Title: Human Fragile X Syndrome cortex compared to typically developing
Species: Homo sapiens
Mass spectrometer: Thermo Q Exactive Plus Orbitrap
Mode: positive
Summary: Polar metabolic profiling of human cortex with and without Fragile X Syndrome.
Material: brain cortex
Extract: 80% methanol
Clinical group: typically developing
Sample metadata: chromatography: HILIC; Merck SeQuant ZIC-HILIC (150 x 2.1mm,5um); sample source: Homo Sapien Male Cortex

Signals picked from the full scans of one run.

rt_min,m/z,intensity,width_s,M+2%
10.44,187.000,1.1e5,20,-
10.44,205.086,9.2e4,67,-
10.44,169.097,8.6e4,61,-
10.44,130.123,6.8e4,12,-
10.46,225.131,1.7e5,79,-
10.46,141.139,1.5e5,81,-
10.49,262.139,1.1e5,13,-
10.49,300.192,9.6e4,25,-
10.49,395.123,8.4e4,7,-
10.49,118.123,6.9e4,60,-
10.51,188.176,3.8e5,62,-
10.51,679.354,1.2e5,10,-
10.51,313.064,1.2e5,10,-
10.51,100.025,5.4e4,6,-
10.54,204.147,2.7e5,20,-
10.54,262.092,2.0e5,19,-
10.56,291.082,2.6e5,19,-
10.56,352.135,2.6e5,16,-
10.56,158.129,1.6e5,19,-
10.56,336.140,9.9e4,19,-
10.56,276.155,7.9e4,20,-
10.59,215.154,5.8e5,7,-
10.59,247.140,1.2e5,16,-
10.59,183.186,1.1e5,15,-
10.59,360.140,7.4e4,13,-
10.59,112.095,7.3e4,51,-
10.59,144.066,6.8e4,12,-
10.59,188.130,5.4e4,20,-
10.61,172.108,1.2e5,20,-
10.61,286.958,8.0e4,47,-
10.61,185.077,5.2e4,16,-
10.63,339.014,1.4e5,16,-
10.63,203.160,1.3e5,19,-
10.63,184.181,1.2e5,73,-
10.63,214.099,8.4e4,68,-
10.66,283.019,6.3e5,28,-
10.66,322.090,2.9e5,25,-
10.66,122.089,1.6e5,20,-
10.66,306.094,1.4e5,15,-
10.66,988.819,1.2e5,9,-
10.66,298.993,6.8e4,13,-
10.66,213.094,5.7e4,39,-
10.66,110.060,4.8e4,7,-
10.68,521.067,1.1e5,15,-
10.68,543.049,1.1e5,13,-
10.68,171.100,7.1e4,63,-
10.68,355.019,6.8e4,13,-
10.68,111.056,6.1e4,44,-
10.68,158.165,6.1e4,31,-
10.71,324.033,7.3e4,13,-
10.71,123.081,5.0e4,41,-
10.73,150.027,1.2e5,73,-
10.73,305.001,1.1e5,20,-
10.73,320.109,8.5e4,48,-
10.73,360.996,5.5e4,9,-
10.73,133.101,5.1e4,13,-
10.76,933.496,1.1e5,12,-
10.76,212.085,6.6e4,57,-
10.76,692.297,5.6e4,9,-
10.78,260.197,1.7e5,20,-
10.78,115.070,1.2e5,39,-
10.78,635.142,1.1e5,16,-
10.78,664.674,1.1e5,16,-
10.78,248.076,9.4e4,18,-
10.78,111.044,8.4e4,68,-
10.78,350.119,7.0e4,23,-
10.78,182.165,6.3e4,26,-
10.80,613.159,7.3e5,17,12
10.80,307.083,4.0e5,20,-
10.80,76.076,3.7e5,26,-
10.80,152.071,1.1e5,71,-
10.80,129.066,6.4e4,44,-
10.80,131.163,6.0e4,39,-
10.80,83.086,6.0e4,44,-
10.80,210.197,5.5e4,38,-
10.83,238.038,2.9e5,16,-
10.83,309.165,9.4e4,17,-
10.83,324.217,7.7e4,53,-
10.83,488.191,7.2e4,13,-
10.83,232.165,6.8e4,10,-
10.83,250.051,4.7e4,9,-
10.85,299.085,3.3e5,15,-
10.85,146.165,2.5e5,29,-
10.85,754.960,1.1e5,29,-
10.85,744.955,1.0e5,12,-
10.85,755.141,1.0e5,13,-
10.85,159.100,6.2e4,51,-
10.88,241.082,2.2e5,18,-
10.88,203.223,1.9e5,23,-
10.88,301.043,1.7e5,18,-
10.88,315.059,1.1e5,10,-
10.88,369.224,8.6e4,12,-
10.88,280.162,8.2e4,66,-
10.88,89.071,6.7e4,38,-
10.88,330.073,6.5e4,22,-
10.88,185.056,6.4e4,16,-
10.90,285.069,6.3e5,16,-
10.90,714.643,1.5e5,7,-
10.90,239.149,1.0e5,79,-
10.90,754.868,1.0e5,18,-
10.90,142.948,8.7e4,38,-
10.90,692.130,7.9e4,20,-
10.90,161.980,7.6e4,16,-
10.90,328.695,6.3e4,10,-
10.93,188.116,2.7e5,19,-
10.93,375.223,2.1e5,15,-
10.93,164.128,7.0e4,55,-
10.93,212.106,6.3e4,18,-
10.93,183.186,6.1e4,22,-
10.93,428.275,5.8e4,34,-
10.93,170.093,4.2e4,12,-
10.95,298.187,2.1e5,15,-
10.95,219.170,7.6e4,15,-
10.95,218.150,6.8e4,9,-
10.95,125.071,5.9e4,32,-
10.97,200.201,1.4e5,147,-
10.97,243.151,9.6e4,23,-
10.97,124.041,9.6e4,71,-
11.00,245.077,6.1e5,18,-
11.00,271.053,2.8e5,16,-
11.00,259.021,9.6e4,20,-
11.00,709.099,7.8e4,13,-
11.00,231.061,7.6e4,16,-
11.00,287.027,7.1e4,12,-
11.00,744.497,6.0e4,13,-
11.00,316.284,5.8e4,16,-
11.00,142.086,5.1e4,26,-
11.05,444.031,7.1e5,28,-
11.05,254.161,1.2e5,38,-
11.05,94.066,4.8e4,10,-
11.07,152.057,9.0e4,35,-
11.07,987.466,9.0e4,7,-
11.07,103.087,7.0e4,15,-
11.07,120.066,6.9e4,57,-
11.07,80.050,6.4e4,44,-
11.07,159.157,4.9e4,22,-
11.07,279.101,4.6e4,19,-
11.07,193.122,4.1e4,6,-
11.10,987.703,1.8e5,19,-
11.10,466.014,9.9e4,22,-
11.10,748.384,8.1e4,7,-
11.12,884.577,3.4e5,34,-
11.12,840.648,1.4e5,31,-
11.12,193.134,6.4e4,47,-
11.12,310.087,5.9e4,25,-
11.12,262.051,4.8e4,16,-
11.15,884.841,3.1e5,19,-
11.15,744.771,1.3e5,16,-
11.15,936.334,7.1e4,12,-
11.15,934.887,6.4e4,15,-
11.15,493.214,5.6e4,9,-
11.17,295.059,3.0e5,18,-
11.17,840.501,1.7e5,10,-
11.17,744.679,1.5e5,31,-
11.17,101.060,8.9e4,68,-
11.17,150.058,8.1e4,66,-
11.17,96.045,6.5e4,58,-
11.17,161.096,5.7e4,45,-
11.19,988.761,6.2e5,28,-
11.19,884.682,4.7e5,26,-
11.19,934.109,2.9e5,7,-
11.19,627.201,2.3e5,18,-
11.19,202.997,1.7e5,22,-
11.19,989.114,1.7e5,10,-
11.19,142.939,1.5e5,22,-
11.19,987.642,1.5e5,20,-
11.19,714.726,8.8e4,18,-
11.19,990.231,7.0e4,13,-
11.19,935.050,5.8e4,19,-
11.19,277.049,5.2e4,9,-
11.22,988.819,5.4e5,28,-
11.22,989.054,2.8e5,10,-
11.22,840.598,2.1e5,16,-
11.22,987.524,1.3e5,10,-
11.22,215.016,1.2e5,23,-
11.22,883.628,1.1e5,22,-
11.22,930.437,7.8e4,10,-
11.22,156.102,5.4e4,9,-
11.24,933.719,7.4e5,25,-
11.24,988.938,4.2e5,18,-
11.24,884.630,3.7e5,29,-
11.24,884.736,3.7e5,13,-
11.24,884.788,3.2e5,18,-
11.24,988.290,1.8e5,18,-
11.24,840.298,1.5e5,10,-
11.24,932.720,1.5e5,13,-
11.24,931.384,1.3e5,6,-
11.24,987.405,1.3e5,20,-
11.24,933.386,1.2e5,16,-
11.24,885.052,1.2e5,23,-
11.24,840.700,1.2e5,7,-
11.24,883.947,1.0e5,19,-
11.24,840.750,7.7e4,18,-
11.24,987.463,7.4e4,9,-
11.24,755.144,7.2e4,13,-
11.24,83.015,6.6e4,39,-
11.24,277.199,5.0e4,29,-
11.27,933.830,8.0e5,26,-
11.27,988.643,7.6e5,20,-
11.27,988.584,6.9e5,28,-
11.27,933.608,5.5e5,25,-
11.27,933.553,4.1e5,29,-
11.27,988.407,3.7e5,28,-
11.27,932.606,1.8e5,19,-
11.27,284.197,1.4e5,61,-
11.27,800.572,1.3e5,13,-
11.27,935.995,1.2e5,10,-
11.27,714.643,1.2e5,22,-
11.27,883.840,1.1e5,20,-
11.29,215.154,8.2e5,6,-
11.29,933.664,6.9e5,25,-
11.29,988.466,5.2e5,20,-
11.29,988.349,2.9e5,28,-
11.29,884.998,1.5e5,26,-
11.29,114.111,1.4e5,77,-
11.29,279.093,1.2e5,64,-
11.29,989.173,1.2e5,18,-
11.29,883.682,1.0e5,15,-
11.29,744.862,9.1e4,7,-
11.29,120.089,6.6e4,53,-
11.29,198.943,5.3e4,19,-
11.29,182.165,5.0e4,18,-
11.32,988.525,5.2e5,26,-
11.32,988.997,2.8e5,7,-
11.32,883.788,1.9e5,13,-
11.32,932.775,1.9e5,6,-
11.32,840.449,1.8e5,13,-
11.32,884.420,1.8e5,10,-
11.32,130.086,1.6e5,26,-
11.32,840.399,1.6e5,23,-
11.32,932.994,1.5e5,15,-
11.32,987.818,1.1e5,22,-
11.32,417.377,9.0e4,67,-
11.32,479.198,7.2e4,10,-
11.32,406.145,5.8e4,9,-
11.34,988.879,4.7e5,19,-
11.34,884.524,4.0e5,15,-
11.34,934.053,3.8e5,25,-
11.34,932.884,2.7e5,7,-
11.34,987.582,1.2e5,25,-
11.34,934.552,8.2e4,9,-
11.34,987.760,8.1e4,26,-
11.34,144.138,7.9e4,58,-
11.34,95.086,7.0e4,41,-
11.34,883.731,7.0e4,10,-
11.34,434.140,5.8e4,9,-
11.36,884.472,2.1e5,26,-
11.36,840.550,2.0e5,23,-
11.36,606.085,1.9e5,16,-
11.36,185.128,7.9e4,16,-
11.36,164.921,6.1e4,16,-
11.39,884.947,1.8e5,6,-
11.39,95.061,1.3e5,79,-
11.39,369.249,9.1e4,18,-
11.39,128.107,7.0e4,55,-
11.41,215.154,7.3e5,6,-
11.41,934.941,1.7e5,15,-
11.41,705.139,1.3e5,13,-
11.41,650.975,1.1e5,13,-
11.41,120.102,8.6e4,63,-
11.41,147.065,6.6e4,39,-
11.41,100.025,6.5e4,42,-
11.44,934.331,1.0e5,19,-
11.46,218.150,3.1e5,19,-
11.46,191.139,2.5e5,15,-
11.46,112.087,1.1e5,37,-
11.49,739.965,1.0e5,9,-
11.51,765.344,1.7e5,9,-
11.53,670.747,4.8e5,20,-
11.53,651.698,4.0e5,16,-
11.53,70.066,3.3e5,25,-
11.56,691.012,5.5e5,9,-
11.56,651.584,5.4e5,15,-
11.56,691.225,5.0e5,16,-
11.56,712.762,4.0e5,16,-
11.56,651.612,3.8e5,26,-
11.56,814.191,3.6e5,12,-
11.56,760.178,2.9e5,16,-
11.56,760.145,2.8e5,15,-
11.56,786.253,2.6e5,20,-
11.56,735.463,2.6e5,26,-
11.56,715.968,1.8e5,7,-
11.58,712.543,4.8e5,20,-
11.58,651.812,4.8e5,9,-
11.58,670.689,4.2e5,15,-
11.58,651.555,3.3e5,10,-
11.58,760.311,2.3e5,10,-
11.58,844.457,2.1e5,19,-
11.58,765.379,1.7e5,12,-
11.58,177.087,1.2e5,12,-
11.58,705.223,1.2e5,28,-
11.61,712.730,7.1e5,6,-
11.61,691.164,6.8e5,12,-
11.61,712.574,6.5e5,6,-
11.61,670.806,5.8e5,22,-
11.61,691.193,5.0e5,15,-
11.61,735.625,4.2e5,16,-
11.61,691.133,4.1e5,19,-
11.61,693.655,2.9e5,12,-
11.61,876.821,2.4e5,10,-
11.61,693.588,2.4e5,12,-
11.61,844.566,2.4e5,10,-
11.61,739.799,2.4e5,10,-
11.61,651.841,1.9e5,20,-
11.61,844.493,1.5e5,17,-
11.61,759.944,1.5e5,15,-
11.61,691.771,1.5e5,15,-
11.61,424.102,1.5e5,13,-
11.61,713.322,1.3e5,16,-
11.61,739.172,1.1e5,10,-
11.63,691.103,7.4e5,12,-
11.63,814.405,5.5e5,15,-
11.63,712.636,5.4e5,10,-
11.63,814.298,4.4e5,12,-
11.63,670.865,4.4e5,13,-
11.63,786.185,4.4e5,10,-
11.63,735.657,4.2e5,17,-
11.63,651.669,4.1e5,12,-
11.63,814.369,4.1e5,10,-
11.63,949.972,3.4e5,12,-
11.63,690.709,3.4e5,12,-
11.63,616.416,3.4e5,12,-
11.63,712.511,3.2e5,10,-
11.63,760.078,3.0e5,15,-
11.63,690.648,2.7e5,13,-
11.63,341.003,2.5e5,20,-
11.63,651.525,2.5e5,13,-
11.63,633.595,2.4e5,22,-
11.63,633.567,2.2e5,10,-
11.63,735.883,2.2e5,16,-
11.63,950.053,2.2e5,16,-
11.63,912.012,2.2e5,10,-
11.63,673.305,1.8e5,13,-
11.63,693.497,1.8e5,10,-
11.66,691.072,8.7e5,10,-
11.66,670.776,6.3e5,22,-
11.66,670.954,5.3e5,10,-
11.66,760.012,5.2e5,12,-
11.66,735.560,5.1e5,15,-
11.66,690.919,4.8e5,10,-
11.66,690.951,4.5e5,16,-
11.66,735.754,4.4e5,12,-
11.66,693.556,3.5e5,13,-
11.66,712.479,3.4e5,16,-
11.66,814.476,2.8e5,17,-
11.66,814.333,2.6e5,17,-
11.66,760.247,2.3e5,10,-
11.66,715.260,2.2e5,13,-
11.66,633.484,1.9e5,10,-
11.66,991.099,1.6e5,13,-
11.66,844.603,1.6e5,13,-
11.68,712.668,6.8e5,12,-
11.68,735.690,5.2e5,12,-
11.68,651.726,4.9e5,10,-
11.68,670.894,4.6e5,20,-
11.68,814.440,4.4e5,13,-
11.68,651.639,3.6e5,15,-
11.68,712.825,3.1e5,13,-
11.68,911.932,3.0e5,13,-
11.68,633.623,3.0e5,13,-
11.68,670.982,2.9e5,19,-
11.68,844.531,2.8e5,10,-
11.68,670.217,2.8e5,13,-
11.68,786.358,2.4e5,17,-
11.68,633.539,2.2e5,16,-
11.68,633.679,2.2e5,19,-
11.68,633.512,2.1e5,12,-
11.68,715.355,1.6e5,6,-
11.68,670.423,1.1e5,20,-
11.70,712.605,5.8e5,10,-
11.70,735.496,3.2e5,25,-
11.70,760.213,3.1e5,15,-
11.70,738.269,2.1e5,6,-
11.70,705.388,1.3e5,15,-
11.73,670.835,6.7e5,17,-
11.73,735.526,5.7e5,7,-
11.73,670.922,5.1e5,10,-
11.73,651.927,1.5e5,12,-
11.73,616.470,1.2e5,13,-
11.73,712.950,9.3e4,10,-
11.75,735.593,5.3e5,22,-
11.75,712.699,4.0e5,9,-
11.75,844.419,3.3e5,22,-
11.75,760.045,3.3e5,23,-
11.75,673.219,1.4e5,10,-
11.78,991.231,2.1e5,25,-
11.78,759.980,1.7e5,20,-
11.78,949.842,1.5e5,13,-
11.78,406.145,1.3e5,16,-
11.78,150.027,8.9e4,9,-
11.80,735.721,3.0e5,22,-
11.80,651.756,3.0e5,22,-
11.80,712.855,2.9e5,10,-
11.80,712.573,2.8e5,7,-
11.80,651.155,1.2e5,10,-
11.82,674.454,1.8e5,13,-
11.82,786.391,1.3e5,12,-
11.82,147.076,1.2e5,81,-
11.82,183.110,8.9e4,10,-
11.82,164.930,8.2e4,29,-
